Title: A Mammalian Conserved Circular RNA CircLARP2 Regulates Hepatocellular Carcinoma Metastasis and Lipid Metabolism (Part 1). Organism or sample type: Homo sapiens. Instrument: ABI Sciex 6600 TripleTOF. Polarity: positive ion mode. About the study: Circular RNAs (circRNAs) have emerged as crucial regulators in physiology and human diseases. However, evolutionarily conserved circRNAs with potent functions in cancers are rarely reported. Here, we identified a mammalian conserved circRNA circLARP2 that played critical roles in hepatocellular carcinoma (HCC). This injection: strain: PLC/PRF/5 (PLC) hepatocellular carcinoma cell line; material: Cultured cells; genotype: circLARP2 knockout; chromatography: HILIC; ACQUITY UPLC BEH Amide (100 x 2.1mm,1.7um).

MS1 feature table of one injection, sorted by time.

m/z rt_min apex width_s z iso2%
405.008 8.41 4.2e3 2 - -
166.063 8.42 1.8e4 3 - -
827.929 8.42 6.0e3 1 3 -
994.098 8.42 4.3e3 4 - -
993.907 8.43 1.3e4 2 - -
993.703 8.43 1.2e4 4 - -
828.095 8.43 9.2e3 2 2 -
828.429 8.43 6.5e3 3 - -
364.198 8.43 6.4e3 3 - -
994.110 8.43 6.0e3 3 - -
428.034 8.43 5.5e3 17 - -
264.037 8.43 4.6e3 4 - -
309.165 8.43 3.2e3 4 - -
993.508 8.43 1.4e4 4 - -
353.120 8.43 6.4e3 7 - -
198.089 8.43 2.6e3 5 - -
203.151 8.43 1.0e4 2 - -
359.183 8.43 8.9e3 4 - -
551.209 8.43 8.3e3 6 - -
330.175 8.43 3.2e3 4 - -
709.934 8.44 3.1e3 3 - -
207.058 8.46 6.3e3 17 - -
484.278 8.46 6.0e3 2 - -
1194.401 8.46 3.4e3 4 1 -
85.908 8.46 3.3e3 2 - -
187.077 8.46 2.9e3 3 - -
232.168 8.47 9.0e3 3 1 -
282.036 8.48 5.5e3 1 - -
359.190 8.48 7.5e3 3 - -
170.090 8.48 5.0e3 2 - -
582.206 8.48 4.2e3 4 1 -
176.124 8.48 2.7e3 3 - -
166.063 8.49 1.1e4 7 - -
370.245 8.49 3.1e3 3 - -
242.642 8.49 4.7e3 5 - -
228.077 8.49 2.4e3 3 - -
326.012 8.50 4.5e3 6 - -
322.990 8.50 3.1e3 3 - -
207.060 8.50 3.0e3 3 - -
98.983 8.50 1.8e4 14 - -
263.053 8.50 4.9e3 3 - -
298.184 8.50 4.2e3 6 - -
176.119 8.50 4.0e3 1 - -
326.015 8.50 3.3e3 1 - -
451.139 8.50 3.3e3 1 - -
509.074 8.50 2.6e3 14 - -
484.273 8.50 5.1e3 7 1 -
298.096 8.50 2.7e3 5 - -
187.075 8.50 2.7e3 1 - -
189.158 8.51 1.6e4 38 - -
84.080 8.51 9.9e3 8 - -
613.150 8.51 2.4e3 2 - -
212.041 8.52 6.6e3 1 - -
264.052 8.52 4.4e3 3 - -
279.156 8.53 3.1e3 3 - -
370.146 8.53 3.1e3 4 - -
250.093 8.53 1.1e4 4 - -
232.166 8.53 7.5e3 4 - -
296.118 8.53 7.2e3 3 - -
187.081 8.53 3.0e3 4 - -
687.262 8.54 5.5e3 3 - -
241.030 8.54 4.4e3 6 - -
687.242 8.54 4.3e3 3 2 -
774.143 8.54 4.1e3 5 - -
390.120 8.54 3.6e3 8 - -
242.124 8.54 2.9e3 16 - -
852.293 8.54 2.8e3 3 - -
870.312 8.54 2.7e3 3 - -
207.057 8.55 2.9e3 12 - -
87.099 8.55 2.5e3 4 - -
509.079 8.57 3.5e3 3 - -
205.152 8.57 9.5e3 7 - -
298.188 8.57 8.1e3 2 - -
369.247 8.57 7.5e3 7 - -
349.244 8.57 4.1e3 5 - -
228.078 8.57 2.8e3 5 - -
774.383 8.57 2.5e3 7 - -
476.277 8.57 2.4e3 3 - -
258.106 8.58 4.5e3 11 - -
353.124 8.58 4.2e3 7 1 -
429.100 8.58 2.7e3 11 - -
147.112 8.59 1.2e4 24 - -
250.091 8.59 1.1e4 16 - -
222.030 8.59 6.4e3 13 - -
242.639 8.59 5.7e3 3 - -
298.096 8.59 5.4e3 11 - -
744.592 8.59 5.2e3 2 - -
175.142 8.59 3.1e3 14 - -
744.860 8.60 2.1e4 3 - -
819.151 8.60 1.1e4 3 - -
1023.555 8.60 9.1e3 2 - -
768.269 8.60 8.6e3 3 - -
401.141 8.60 5.6e3 19 - -
909.938 8.60 5.5e3 3 - -
582.202 8.60 4.1e3 25 - -
768.768 8.60 3.5e3 4 - -
405.007 8.60 3.3e3 26 - -
1169.628 8.61 9.4e3 3 - -
819.051 8.61 5.7e3 3 - -
1023.436 8.61 4.6e3 4 2 -
744.949 8.61 4.3e3 3 - -
1169.345 8.61 3.6e3 3 - -
870.298 8.61 3.4e3 4 - -
349.239 8.61 2.5e3 7 - -
329.145 8.61 2.5e3 10 - -
183.506 8.62 1.3e4 12 - -
170.054 8.62 4.6e3 4 - -
309.162 8.62 3.9e3 10 - -
326.008 8.62 3.0e3 6 - -
188.177 8.63 1.4e4 5 - -
298.186 8.63 6.0e3 10 1 -
264.048 8.63 4.7e3 14 - -
187.080 8.64 2.5e3 9 - -
400.146 8.64 1.5e4 13 - -
203.149 8.65 1.2e4 24 - -
509.076 8.65 5.0e3 5 - -
1074.215 8.68 1.4e4 6 - -
857.166 8.68 1.2e4 5 - -
1071.070 8.68 1.0e4 4 1 -
1074.594 8.68 6.8e3 5 - -
661.520 8.68 5.3e3 4 - -
661.596 8.68 4.9e3 2 - -
957.520 8.68 4.3e3 3 - -
661.442 8.68 3.5e3 5 - -
509.083 8.68 2.5e3 6 - -
1071.830 8.69 2.2e4 5 - -
714.640 8.69 1.9e4 4 - -
952.287 8.69 1.6e4 5 3 -
779.333 8.69 1.6e4 3 - -
1071.960 8.69 1.3e4 4 - -
779.978 8.69 1.2e4 4 - -
1071.204 8.69 1.2e4 7 2 -
781.334 8.69 1.2e4 2 - -
859.376 8.69 1.1e4 3 2 -
952.189 8.69 1.1e4 4 1 -
1074.077 8.69 1.0e4 4 2 -
716.471 8.69 9.2e3 5 3 -
781.794 8.69 7.9e3 4 - -
953.092 8.69 7.7e3 5 - -
779.239 8.69 7.2e3 3 - -
955.301 8.69 6.1e3 5 - -
714.393 8.69 5.6e3 3 - -
1076.818 8.69 2.4e3 3 - -
952.854 8.70 2.1e4 4 - -
714.557 8.70 1.9e4 5 3 -
779.793 8.70 1.9e4 5 - -
1071.218 8.70 1.8e4 3 2 -
859.667 8.70 1.6e4 4 - -
659.829 8.70 1.5e4 5 - -
955.188 8.70 1.3e4 5 - -
857.773 8.70 1.3e4 5 - -
1074.454 8.70 1.2e4 5 - -
954.966 8.70 1.2e4 5 - -
859.766 8.70 1.2e4 6 - -
714.480 8.70 1.1e4 4 3 -
1074.333 8.70 1.1e4 5 - -
714.981 8.70 8.6e3 4 - -
659.670 8.70 7.5e3 5 - -
716.553 8.70 6.8e3 5 - -
857.865 8.70 6.5e3 5 - -
957.400 8.70 5.1e3 3 - -
715.064 8.70 4.9e3 6 - -
857.065 8.70 4.7e3 3 - -
716.309 8.70 3.8e3 3 3 -
1074.708 8.70 3.7e3 6 - -
783.702 8.70 3.4e3 3 - -
781.876 8.70 2.8e3 3 - -
1074.837 8.70 2.6e3 4 - -
612.621 8.70 2.5e3 3 - -
1073.977 8.70 2.3e3 6 - -
781.518 8.71 1.6e4 3 - -
659.745 8.71 1.6e4 5 - -
859.468 8.71 1.1e4 5 2 -
954.738 8.71 6.5e3 5 3 -
612.701 8.71 3.1e3 5 - -
661.511 8.71 2.5e3 3 - -
118.086 8.71 2.4e3 9 - -
859.579 8.72 8.4e3 5 - -
716.390 8.72 6.9e3 6 3 -
660.058 8.72 5.1e3 4 - -
857.973 8.72 4.5e3 3 - -
780.067 8.72 3.6e3 5 - -
716.896 8.72 2.7e3 2 - -
664.114 8.72 2.7e3 12 - -
861.967 8.72 2.6e3 3 - -
861.763 8.72 2.4e3 4 - -
279.158 8.72 2.4e3 17 - -
659.595 8.73 8.8e3 5 - -
252.162 8.73 5.2e3 10 2 -
263.051 8.74 8.2e3 38 - -
503.314 8.74 3.7e3 16 - -
781.784 8.74 2.8e3 2 - -
111.091 8.74 2.4e3 18 - -
659.753 8.75 3.0e3 3 - -
242.643 8.75 2.7e3 7 - -
503.323 8.76 4.1e3 5 - -
296.116 8.76 4.1e3 12 - -
258.111 8.76 3.8e3 24 - -
714.391 8.76 3.6e3 3 - -
264.044 8.77 3.6e3 6 - -
509.077 8.77 2.5e3 9 - -
149.022 8.78 5.2e3 12 - -
954.302 8.78 2.6e3 2 - -
170.059 8.78 2.3e3 9 - -
428.104 8.79 4.4e3 13 - -
205.086 8.79 2.8e3 19 - -
83.909 8.80 4.2e3 10 - -
258.915 8.80 2.7e3 14 - -
205.154 8.81 9.8e3 24 1 -
298.182 8.81 5.8e3 9 - -
369.248 8.81 2.7e3 10 - -
861.267 8.81 2.5e3 3 - -
340.022 8.82 2.4e3 4 - -
192.033 8.82 2.4e3 23 - -
660.902 8.83 6.6e3 2 - -
613.911 8.83 4.4e3 3 - -
70.064 8.83 3.3e3 7 - -
717.737 8.83 2.5e3 2 - -
360.203 8.83 2.3e3 6 - -
859.077 8.84 9.8e3 4 - -
660.750 8.84 7.4e3 5 - -
782.883 8.84 6.5e3 5 - -
1073.460 8.84 5.8e3 3 - -
715.640 8.84 3.4e3 7 - -
1073.339 8.85 8.6e3 6 - -
717.815 8.85 4.9e3 3 - -
660.819 8.85 4.4e3 3 - -
661.136 8.85 3.1e3 3 - -
1073.713 8.85 3.0e3 7 - -
1076.215 8.85 2.7e3 4 - -
239.111 8.85 2.4e3 4 - -
428.252 8.85 2.4e3 6 - -
780.883 8.85 1.1e4 8 - -
858.770 8.85 1.0e4 6 - -
715.728 8.85 9.0e3 6 3 -
954.076 8.85 8.9e3 7 - -
858.869 8.85 8.9e3 8 - -
780.702 8.85 8.8e3 5 - -
781.066 8.85 7.8e3 7 - -
715.976 8.85 7.3e3 8 - -
716.142 8.85 6.8e3 2 - -
298.093 8.85 6.6e3 12 - -
782.974 8.85 6.4e3 5 - -
717.723 8.85 6.0e3 2 - -
717.898 8.85 3.1e3 2 - -
123.055 8.85 2.7e3 3 - -
662.511 8.85 2.3e3 3 - -
715.807 8.87 1.6e4 5 - -
780.792 8.87 1.3e4 8 - -
660.978 8.87 9.9e3 3 - -
861.166 8.87 7.0e3 3 - -
953.967 8.87 6.4e3 5 3 -
780.623 8.87 5.0e3 6 - -
861.066 8.87 4.8e3 5 - -
74.096 8.87 4.7e3 55 - -
782.790 8.87 4.0e3 6 - -
783.072 8.87 3.9e3 3 - -
715.650 8.87 3.9e3 8 - -
860.976 8.87 3.3e3 4 - -
662.593 8.87 2.9e3 4 - -
859.271 8.87 2.6e3 2 - -
1076.076 8.87 2.4e3 4 - -
1073.087 8.88 9.2e3 4 - -
780.614 8.88 8.8e3 4 - -
956.746 8.88 3.9e3 3 - -
953.853 8.88 3.6e3 4 3 -
670.363 8.88 3.5e3 12 - -
783.252 8.88 3.2e3 2 - -
956.296 8.88 3.1e3 4 - -
1072.965 8.88 2.8e3 3 - -
1073.476 8.89 6.5e3 2 - -
1073.214 8.89 6.5e3 8 - -
660.908 8.89 6.4e3 4 - -
858.682 8.89 5.5e3 4 2 -
717.645 8.89 3.3e3 8 3 -
613.765 8.89 2.8e3 3 - -
715.897 8.90 1.1e4 6 - -
954.309 8.90 7.2e3 8 - -
371.654 8.90 4.5e3 19 - -
717.902 8.90 4.4e3 3 - -
660.829 8.90 4.4e3 3 - -
82.912 8.90 3.9e3 3 - -
717.556 8.90 3.7e3 3 - -
158.093 8.90 3.3e3 10 - -
858.580 8.90 4.3e3 6 - -
861.264 8.90 3.8e3 2 - -
1075.958 8.90 3.1e3 4 - -
860.875 8.90 2.8e3 5 - -
326.014 8.90 2.8e3 7 - -
858.671 8.91 1.2e4 4 - -
954.199 8.91 6.6e3 8 - -
1073.461 8.91 4.8e3 5 - -
859.182 8.91 3.1e3 4 - -
428.038 8.91 2.8e3 4 - -
232.168 8.92 1.0e4 39 - -
309.165 8.92 2.7e3 15 - -
170.057 8.92 2.3e3 7 - -
956.520 8.93 5.5e3 4 - -
146.980 8.93 4.5e3 12 - -
1073.590 8.93 4.5e3 8 - -
953.977 8.93 2.9e3 4 - -
360.190 8.93 2.7e3 9 - -
158.088 8.93 2.6e3 4 - -
782.705 8.93 2.4e3 3 - -
438.236 8.94 4.8e3 5 - -
781.153 8.94 3.4e3 3 - -
372.156 8.94 2.3e3 2 - -
447.252 8.95 6.5e3 5 - -
111.055 8.95 2.5e3 20 - -
286.087 8.95 2.3e3 5 - -
340.025 8.96 2.7e3 4 - -
582.211 8.96 3.0e3 6 - -
349.243 8.96 2.7e3 14 - -
660.910 8.97 4.3e3 1 - -
242.641 8.97 3.5e3 3 - -
780.607 8.97 2.5e3 3 - -
338.341 8.97 2.4e3 16 1 -
715.891 8.98 2.7e3 2 - -
427.103 8.98 1.3e4 9 - -
329.140 8.98 2.8e3 3 - -
359.185 8.99 9.8e3 30 - -
157.079 8.99 4.1e3 6 - -
656.849 9.00 3.3e3 15 - -
343.142 9.01 1.9e4 12 2 -
437.903 9.01 7.6e3 7 - -
447.581 9.01 4.3e3 15 - -
123.055 9.01 2.8e3 7 - -
176.121 9.01 6.2e3 22 - -
149.021 9.01 3.6e3 5 - -
344.142 9.02 3.0e3 6 1 -
780.792 9.02 2.6e3 2 - -
858.885 9.02 2.4e3 1 - -
250.093 9.02 1.8e4 13 - -
205.152 9.02 6.5e3 2 - -
686.280 9.02 4.6e3 17 1 14
656.346 9.02 4.6e3 18 - -
781.067 9.02 3.8e3 1 - -
218.184 9.02 2.4e3 11 - -
656.353 9.03 4.3e3 4 1 -
582.203 9.03 2.8e3 7 - -
858.972 9.03 2.3e3 1 - -
359.186 9.03 1.1e4 14 - -
203.149 9.03 5.0e3 5 - -
158.091 9.03 4.3e3 9 - -
309.166 9.03 2.4e3 7 - -
389.118 9.04 5.2e3 5 1 -
355.152 9.04 6.1e3 16 - -
303.184 9.04 3.0e3 4 - -
98.985 9.05 6.3e3 4 - -
298.095 9.05 6.2e3 8 - -
954.192 9.05 2.7e3 1 - -
343.144 9.05 1.8e4 14 - -
438.237 9.05 4.4e3 10 3 -
223.072 9.05 3.6e3 2 - -
742.302 9.05 2.7e3 27 - -
368.137 9.06 1.0e4 4 - -
242.640 9.06 3.0e3 4 - -
189.176 9.06 2.3e3 4 - -
401.141 9.06 5.4e3 9 - -
170.091 9.06 1.1e4 55 1 -
250.092 9.07 1.7e4 34 - -
296.116 9.07 3.3e3 9 - -
279.158 9.08 2.6e3 13 - -
222.026 9.08 3.1e3 2 - -
158.163 9.08 2.4e3 17 - -
157.078 9.09 2.7e3 3 - -
218.185 9.09 2.4e3 2 - -
355.155 9.09 5.7e3 4 - -
298.096 9.09 5.3e3 7 - -
258.109 9.09 3.9e3 35 - -
369.249 9.10 2.9e3 1 - -
157.080 9.10 2.5e3 4 - -
242.646 9.11 2.3e3 2 - -
205.083 9.12 2.8e3 6 - -
389.120 9.12 4.7e3 26 - -
158.092 9.12 3.6e3 11 - -
222.029 9.12 3.0e3 3 - -
344.146 9.12 2.7e3 15 - -
223.074 9.14 3.7e3 9 - -
249.053 9.14 2.7e3 7 - -
123.053 9.15 2.5e3 7 - -
685.279 9.15 1.3e4 34 - -
222.026 9.15 6.8e3 3 - -
338.339 9.15 2.3e3 16 - -
428.035 9.16 2.8e3 8 - -
186.076 9.17 1.0e4 10 1 -
203.149 9.17 4.8e3 15 - -
438.239 9.17 4.6e3 3 - -
192.030 9.17 2.7e3 5 - -
344.142 9.17 2.6e3 3 - -
656.355 9.17 2.5e3 2 - -
371.653 9.18 3.1e3 7 2 -
171.146 9.18 3.0e3 5 - -
116.070 9.19 4.2e3 21 - -
111.091 9.19 3.4e3 22 - -
249.052 9.19 2.6e3 14 - -
343.647 9.19 5.4e3 2 1 -
186.079 9.19 7.0e3 6 - -
205.154 9.19 5.4e3 16 - -
189.159 9.19 4.7e3 15 - -
